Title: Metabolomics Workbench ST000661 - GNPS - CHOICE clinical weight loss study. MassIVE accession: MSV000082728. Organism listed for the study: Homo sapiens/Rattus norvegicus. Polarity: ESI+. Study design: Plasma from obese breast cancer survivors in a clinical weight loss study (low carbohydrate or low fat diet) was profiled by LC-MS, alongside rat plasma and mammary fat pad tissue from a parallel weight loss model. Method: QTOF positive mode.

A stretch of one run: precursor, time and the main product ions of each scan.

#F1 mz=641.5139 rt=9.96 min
Very strong (> 60 %) at m/z 641.513.
Medium (5–25 %) at m/z 195.040 269.222 337.271.
Weak (≤ 5 %) at m/z 81.073 109.105 133.106 263.234 271.248 287.229 287.245 361.266.

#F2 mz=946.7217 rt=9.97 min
Very strong (> 60 %) at m/z 624.508 625.513.
Strong (25–60 %) at m/z 623.503 649.515 929.757.
Medium (5–25 %) at m/z 203.180 269.227 270.232 287.238 288.242 337.275 338.279 339.284 597.488 599.504 626.526 647.504 648.507 911.744.
Weak (≤ 5 %) at m/z 204.184 361.275 362.280 598.490 627.530 651.532 943.772 943.810.

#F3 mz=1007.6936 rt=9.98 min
Very strong (> 60 %) at m/z 925.728 999.747 1007.707.
Strong (25–60 %) at m/z 949.730.
Medium (5–25 %) at m/z 695.508 949.758.
Weak (≤ 5 %) at m/z 645.489 669.485 849.709 999.815.

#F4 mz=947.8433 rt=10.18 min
Very strong (> 60 %) at m/z 626.523.
Strong (25–60 %) at m/z 625.520 930.766.
Medium (5–25 %) at m/z 203.179 269.227 287.238 313.275 339.289 340.294 599.505 600.508 647.504 648.508 674.523.
Weak (≤ 5 %) at m/z 204.183 270.230 288.240 314.275 361.275 624.510 628.539 673.520 912.754 944.780.

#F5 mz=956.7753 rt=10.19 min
Very strong (> 60 %) at m/z 956.770.
Medium (5–25 %) at m/z 951.735.
Weak (≤ 5 %) at m/z 102.094 102.129 184.070 575.510 575.534 576.511 599.507 600.503 602.516 624.502 626.515 626.563 627.536 628.536 652.550 652.607 653.553 896.701 938.778 953.833.

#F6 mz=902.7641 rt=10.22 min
Very strong (> 60 %) at m/z 601.520 603.533.
Strong (25–60 %) at m/z 599.504 602.517 604.530 605.544.
Medium (5–25 %) at m/z 263.237 600.510 881.756 885.777.
Weak (≤ 5 %) at m/z 265.254 319.264 339.289 575.508 576.507 577.513 646.486 867.756 884.767 899.904 899.967.

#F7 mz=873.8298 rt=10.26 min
Very strong (> 60 %) at m/z 575.506 576.509 600.509.
Strong (25–60 %) at m/z 574.493 577.521 578.524 599.505 856.751.
Medium (5–25 %) at m/z 261.222 313.275 573.490 602.523 838.741 871.000.
Weak (≤ 5 %) at m/z 243.211 262.225 263.237 314.277 339.290 340.294 601.522.

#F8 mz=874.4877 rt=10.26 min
Very strong (> 60 %) at m/z 575.504 576.506 600.508.
Strong (25–60 %) at m/z 577.518 578.523 599.504 601.515 856.745.
Medium (5–25 %) at m/z 573.488 574.489 579.522 602.522 838.749 857.753.
Weak (≤ 5 %) at m/z 239.235 243.214 261.223 263.237 264.241 265.253 313.273 314.278 339.288 340.294 508.458 552.507 574.524 603.544 872.019.

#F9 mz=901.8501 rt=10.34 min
Very strong (> 60 %) at m/z 579.528 602.525.
Strong (25–60 %) at m/z 578.525 580.531 601.520 603.536 604.540 884.777.
Medium (5–25 %) at m/z 288.242 340.295 577.518 600.507 626.524 627.528 628.530 898.943.
Weak (≤ 5 %) at m/z 203.180 204.183 265.254 269.228 270.230 287.239 289.244 313.275 314.279 315.281 339.291 341.297 576.508 599.506 866.764 883.776.

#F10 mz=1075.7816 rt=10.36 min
Very strong (> 60 %) at m/z 195.036 1075.789.
Strong (25–60 %) at m/z 881.750.
Medium (5–25 %) at m/z 116.969 653.550 929.764 1028.839.
Weak (≤ 5 %) at m/z 627.528 880.737 880.762 974.813 998.777 998.807 999.842.

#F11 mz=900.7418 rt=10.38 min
Very strong (> 60 %) at m/z 601.521.
Strong (25–60 %) at m/z 603.536.
Medium (5–25 %) at m/z 578.524 579.526 627.528 883.775.
Weak (≤ 5 %) at m/z 339.289 577.519 599.500 600.508 626.525.

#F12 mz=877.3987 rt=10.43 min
Very strong (> 60 %) at m/z 575.503 577.519 601.521.
Strong (25–60 %) at m/z 578.525 579.527 602.525 603.528.
Medium (5–25 %) at m/z 263.235 265.253 313.275 576.510.
Weak (≤ 5 %) at m/z 239.240 247.241 266.256 319.265 337.274 339.292 573.491 604.531 857.749 859.772 874.773 874.813 875.777.

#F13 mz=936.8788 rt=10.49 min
Very strong (> 60 %) at m/z 632.635.
Strong (25–60 %) at m/z 936.874.
Medium (5–25 %) at m/z 264.269 614.625 918.865.
Weak (≤ 5 %) at m/z 282.279.

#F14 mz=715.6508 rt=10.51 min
Very strong (> 60 %) at m/z 369.352 370.355.
Strong (25–60 %) at m/z 695.576.
Medium (5–25 %) at m/z 147.119 327.229.
Weak (≤ 5 %) at m/z 135.115 161.132 175.144 189.169 215.179 216.182 229.192 233.233 244.212 259.240 287.283 369.182 370.196 445.206 552.508 695.538.

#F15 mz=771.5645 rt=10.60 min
Very strong (> 60 %) at m/z 343.196 771.562.
Medium (5–25 %) at m/z 369.351.
Weak (≤ 5 %) at m/z 147.123 259.242 287.282 342.108 403.219.

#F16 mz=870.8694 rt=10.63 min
Very strong (> 60 %) at m/z 573.490 870.864.
Strong (25–60 %) at m/z 599.504.
Medium (5–25 %) at m/z 264.270 549.495 575.506 597.491 599.540 601.520 614.625 853.732 867.994.
Weak (≤ 5 %) at m/z 571.470 587.502 588.509 625.522.

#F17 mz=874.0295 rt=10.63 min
Very strong (> 60 %) at m/z 576.508.
Strong (25–60 %) at m/z 575.505 599.506 600.508 856.751.
Medium (5–25 %) at m/z 573.488 574.492 601.520 602.522.
Weak (≤ 5 %) at m/z 263.237 578.526 838.737.

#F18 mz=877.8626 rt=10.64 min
Very strong (> 60 %) at m/z 578.523 604.540.
Strong (25–60 %) at m/z 575.504 576.509 577.520 579.536 580.539 603.536.
Medium (5–25 %) at m/z 860.780.
Weak (≤ 5 %) at m/z 263.237 875.019.

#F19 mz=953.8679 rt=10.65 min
Very strong (> 60 %) at m/z 605.552 606.555.
Strong (25–60 %) at m/z 631.568 632.570 652.542 936.812.
Medium (5–25 %) at m/z 313.254 624.509 626.526 651.536 653.551 654.557 656.577.
Weak (≤ 5 %) at m/z 269.226 287.239 295.242 341.307 604.541 623.510 625.513 628.539 655.566 679.567 680.573 918.799 950.808.

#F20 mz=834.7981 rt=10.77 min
Very strong (> 60 %) at m/z 723.603.
Strong (25–60 %) at m/z 184.074 537.525 561.488 575.506.
Medium (5–25 %) at m/z 327.227 327.252 397.384 401.155 402.152 535.473 537.485 561.526 563.500 563.548 577.523 817.770.
Weak (≤ 5 %) at m/z 519.498 547.501 548.466 561.553 589.546 651.532.

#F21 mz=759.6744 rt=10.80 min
Very strong (> 60 %) at m/z 184.073 759.678.
Strong (25–60 %) at m/z 59.063.
Medium (5–25 %) at m/z 185.071 670.459 671.471.
Weak (≤ 5 %) at m/z 195.036.

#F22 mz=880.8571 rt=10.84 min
Very strong (> 60 %) at m/z 579.534 607.564.
Medium (5–25 %) at m/z 577.520 578.523 580.540 581.542 605.553 606.555.
Weak (≤ 5 %) at m/z 551.508 598.492 600.508 624.511.

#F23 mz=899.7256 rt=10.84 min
Very strong (> 60 %) at m/z 600.510 602.525.
Strong (25–60 %) at m/z 599.506 601.521 882.764.
Medium (5–25 %) at m/z 899.716.
Weak (≤ 5 %) at m/z 263.236 578.518 604.541 626.518 864.755 880.735.

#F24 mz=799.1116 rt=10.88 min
Very strong (> 60 %) at m/z 411.047.
Strong (25–60 %) at m/z 217.018 605.078.
Medium (5–25 %) at m/z 587.062 781.092 799.107.

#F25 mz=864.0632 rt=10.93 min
Very strong (> 60 %) at m/z 564.543 566.561.
Strong (25–60 %) at m/z 562.527 563.541 565.555 590.557.
Medium (5–25 %) at m/z 561.526 575.526 576.508 577.517 578.527 581.518 589.554 590.525 592.577 603.540 604.537 846.802.
Weak (≤ 5 %) at m/z 536.515 563.503 575.503 576.532 589.519 592.547 601.530 699.597 845.896 846.842.

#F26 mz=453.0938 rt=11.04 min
Very strong (> 60 %) at m/z 259.065.
Strong (25–60 %) at m/z 217.017 453.096.

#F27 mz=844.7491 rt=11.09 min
Very strong (> 60 %) at m/z 844.744.
Strong (25–60 %) at m/z 547.472.
Medium (5–25 %) at m/z 599.508 827.717.
Weak (≤ 5 %) at m/z 261.218 263.237 285.240 545.457 549.487 571.471 573.490 575.506 601.515 842.064.

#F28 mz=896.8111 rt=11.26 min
Very strong (> 60 %) at m/z 599.504.
Strong (25–60 %) at m/z 879.748.
Medium (5–25 %) at m/z 575.504.
Weak (≤ 5 %) at m/z 597.490 601.524 861.733.

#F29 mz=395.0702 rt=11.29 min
Very strong (> 60 %) at m/z 201.044.
Strong (25–60 %) at m/z 395.075.
Medium (5–25 %) at m/z 98.942 140.988.
Weak (≤ 5 %) at m/z 219.065 232.990.

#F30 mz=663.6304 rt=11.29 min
Very strong (> 60 %) at m/z 663.629.
Medium (5–25 %) at m/z 495.265 551.327 607.392.
Weak (≤ 5 %) at m/z 57.076 217.020 439.210.
